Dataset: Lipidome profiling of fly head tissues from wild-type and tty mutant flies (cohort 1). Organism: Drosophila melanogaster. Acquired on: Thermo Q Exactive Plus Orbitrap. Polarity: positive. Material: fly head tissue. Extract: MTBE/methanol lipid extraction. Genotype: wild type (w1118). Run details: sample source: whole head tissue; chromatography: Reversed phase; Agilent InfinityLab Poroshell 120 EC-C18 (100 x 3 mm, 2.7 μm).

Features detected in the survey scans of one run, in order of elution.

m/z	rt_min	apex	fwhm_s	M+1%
656.311	8.59	6.9e4	7	-
335.279	8.59	3.0e5	13	21
469.312	8.60	5.7e5	13	-
490.290	8.60	1.7e5	15	-
445.335	8.60	9.1e4	10	-
469.403	8.61	1.2e5	19	-
531.269	8.61	9.7e4	13	-
556.442	8.62	4.0e5	14	32
497.434	8.62	1.3e5	15	-
329.268	8.62	1.1e5	13	-
332.316	8.62	9.9e4	14	31
326.232	8.62	6.7e4	13	-
509.287	8.63	3.5e5	15	33
444.332	8.63	3.4e5	12	-
491.277	8.63	1.8e5	15	27
335.258	8.66	1.5e5	12	-
313.158	8.67	2.5e5	12	-
353.151	8.67	2.1e5	12	-
316.239	8.67	8.2e4	15	-
408.250	8.67	8.1e4	12	-
351.250	8.67	7.7e4	13	-
327.337	8.68	2.4e5	13	-
336.274	8.68	9.7e4	20	-
331.169	8.69	5.2e5	12	31
512.416	8.69	4.1e5	14	-
311.179	8.69	1.7e5	11	33
595.285	8.69	1.1e5	16	30
376.227	8.69	8.2e4	10	34
392.258	8.69	6.4e4	10	32
652.134	8.69	5.8e4	21	-
341.352	8.70	1.2e5	10	23
442.353	8.70	7.7e4	12	-
314.162	8.70	7.5e4	11	-
448.243	8.71	3.6e5	12	26
346.216	8.71	2.5e5	11	28
369.182	8.71	2.3e5	11	31
345.185	8.71	1.4e5	11	-
574.307	8.71	1.0e5	15	-
540.306	8.71	8.7e4	13	-
313.177	8.72	7.8e4	12	-
371.212	8.73	1.1e5	16	-
400.306	8.74	1.6e5	13	32
513.419	8.74	1.2e5	14	-
555.293	8.75	4.4e5	15	-
573.303	8.75	3.3e5	15	-
361.184	8.75	6.5e4	33	-
311.258	8.76	4.9e5	18	20
402.358	8.76	1.3e5	12	28
366.300	8.76	1.1e5	15	-
446.324	8.76	8.3e4	13	34
358.259	8.76	7.3e4	15	-
520.241	8.78	7.3e4	11	26
498.259	8.78	5.2e5	19	25
339.289	8.78	3.3e5	26	-
426.348	8.78	2.9e5	12	11
498.282	8.78	2.8e5	15	-
670.327	8.78	1.7e5	11	32
356.279	8.78	1.5e5	13	30
394.329	8.78	8.5e4	12	-
412.342	8.79	2.2e5	15	-
356.246	8.79	2.0e5	14	17
556.296	8.79	1.2e5	15	21
317.247	8.79	1.0e5	19	-
650.137	8.80	1.7e5	23	46
418.295	8.80	6.5e4	12	-
372.347	8.81	2.5e5	12	27
341.153	8.81	1.2e5	15	29
321.240	8.82	4.7e5	15	20
468.389	8.82	3.7e5	15	30
340.292	8.82	8.6e4	23	-
356.352	8.82	8.5e4	20	-
499.286	8.82	7.4e4	13	-
360.362	8.83	2.1e5	11	-
350.290	8.83	6.5e4	30	-
307.227	8.84	8.7e4	3	-
569.301	8.84	6.8e4	17	-
507.269	8.84	2.0e5	13	26
468.280	8.84	1.4e5	12	-
504.272	8.84	6.3e4	10	-
413.345	8.84	6.1e4	13	-
590.426	8.84	5.9e4	12	-
449.266	8.85	1.2e5	15	-
375.238	8.85	5.9e4	12	-
467.277	8.87	4.9e5	13	-
337.214	8.87	7.2e4	16	-
424.362	8.88	2.4e5	10	-
418.306	8.88	8.9e4	11	-
417.336	8.88	6.8e4	9	-
664.430	8.88	6.5e4	12	-
621.301	8.89	1.8e5	16	32
927.548	8.89	7.1e4	8	-
599.319	8.91	6.8e5	16	-
312.253	8.91	5.5e5	13	19
582.312	8.91	2.3e5	15	-
370.331	8.91	1.3e5	20	32
699.183	8.91	1.0e5	10	33
576.377	8.91	1.1e5	13	-
925.529	8.91	9.6e4	8	-
317.208	8.91	9.6e4	12	-
383.246	8.91	9.5e4	13	-
532.280	8.91	6.4e4	12	-
619.318	8.91	6.3e4	21	-
644.494	8.91	6.1e4	18	-
410.347	8.91	6.0e4	11	-
546.400	8.92	9.0e4	11	39
540.447	8.92	8.0e4	11	-
620.404	8.92	7.7e4	12	-
340.285	8.92	6.2e4	16	-
488.325	8.93	3.4e5	14	26
532.351	8.93	2.1e5	13	39
434.267	8.93	1.9e5	12	29
400.273	8.93	1.6e5	12	23
329.211	8.93	1.1e5	13	28
395.399	8.93	8.8e4	11	-
975.568	8.93	6.8e4	9	-
425.366	8.93	6.3e4	11	-
493.281	8.93	5.8e4	11	-
678.254	8.94	5.1e5	11	44
903.547	8.94	3.2e5	9	48
444.299	8.94	2.7e5	12	26
496.241	8.94	2.4e5	13	-
490.233	8.94	1.9e5	12	23
683.209	8.94	1.9e5	12	50
320.316	8.94	1.5e5	13	-
358.241	8.94	1.5e5	17	-
408.368	8.94	1.3e5	12	32
303.289	8.94	1.3e5	12	24
496.420	8.94	1.3e5	11	36
476.322	8.94	8.2e4	12	-
449.254	8.94	8.0e4	13	-
720.489	8.94	5.9e4	10	40
490.337	8.95	5.6e5	11	-
504.353	8.95	3.7e5	12	-
600.322	8.95	2.1e5	17	-
380.337	8.95	1.2e5	16	24
550.245	8.95	6.9e4	12	-
926.532	8.95	6.1e4	7	-
329.159	8.97	3.9e5	11	18
402.348	8.97	2.6e5	14	-
448.291	8.97	1.9e5	13	-
364.342	8.97	1.9e5	13	-
502.373	8.97	8.8e4	12	-
347.315	8.97	7.7e4	13	33
676.463	8.97	6.1e4	16	-
482.324	8.97	6.0e5	12	31
425.214	8.97	3.0e5	10	-
546.280	8.97	1.8e5	18	-
491.341	8.97	1.5e5	12	-
422.324	8.97	1.3e5	12	-
546.336	8.97	8.6e4	16	-
363.196	8.98	6.0e4	11	-
505.356	9.00	1.2e5	11	-
497.244	9.00	6.3e4	13	-
504.306	9.01	6.0e4	14	-
595.317	9.02	1.3e5	21	38
493.292	9.03	2.9e5	14	-
929.563	9.04	2.2e5	7	51
511.303	9.05	5.7e5	13	28
346.331	9.05	2.0e5	17	28
366.321	9.05	9.3e4	14	-
951.545	9.05	8.1e4	6	60
313.154	9.05	7.9e4	14	-
632.436	9.05	7.7e4	13	-
547.283	9.05	6.2e4	17	-
337.273	9.06	5.2e5	20	-
533.285	9.06	1.2e5	13	-
475.282	9.06	8.3e4	13	-
494.296	9.06	7.8e4	14	-
406.308	9.06	6.9e4	20	-
396.347	9.07	6.3e4	13	-
458.347	9.08	7.6e4	15	-
338.277	9.09	1.4e5	18	-
394.306	9.09	1.1e5	13	-
323.219	9.10	6.7e5	15	-
543.325	9.10	5.5e5	12	-
309.203	9.10	3.8e5	12	20
333.204	9.10	1.3e5	10	-
653.300	9.10	1.1e5	12	-
353.266	9.10	1.1e5	11	-
331.284	9.10	1.1e5	12	-
374.326	9.10	7.3e4	15	-
345.227	9.10	6.9e4	9	-
314.190	9.11	1.8e5	12	33
558.295	9.11	1.5e5	13	-
670.327	9.11	1.1e5	15	41
353.130	9.11	7.6e4	10	-
337.156	9.12	2.8e5	10	-
441.280	9.12	1.8e5	11	-
339.193	9.12	8.3e4	15	-
318.264	9.13	1.7e5	15	22
322.295	9.13	1.6e5	16	-
360.232	9.13	1.1e5	10	-
332.201	9.14	4.1e5	12	-
393.240	9.14	7.5e4	18	-
311.294	9.15	2.4e5	12	-
324.222	9.15	1.4e5	16	-
346.295	9.15	7.6e4	17	-
461.304	9.15	6.1e4	10	-
462.259	9.16	1.0e5	10	27
323.255	9.16	8.9e4	31	25
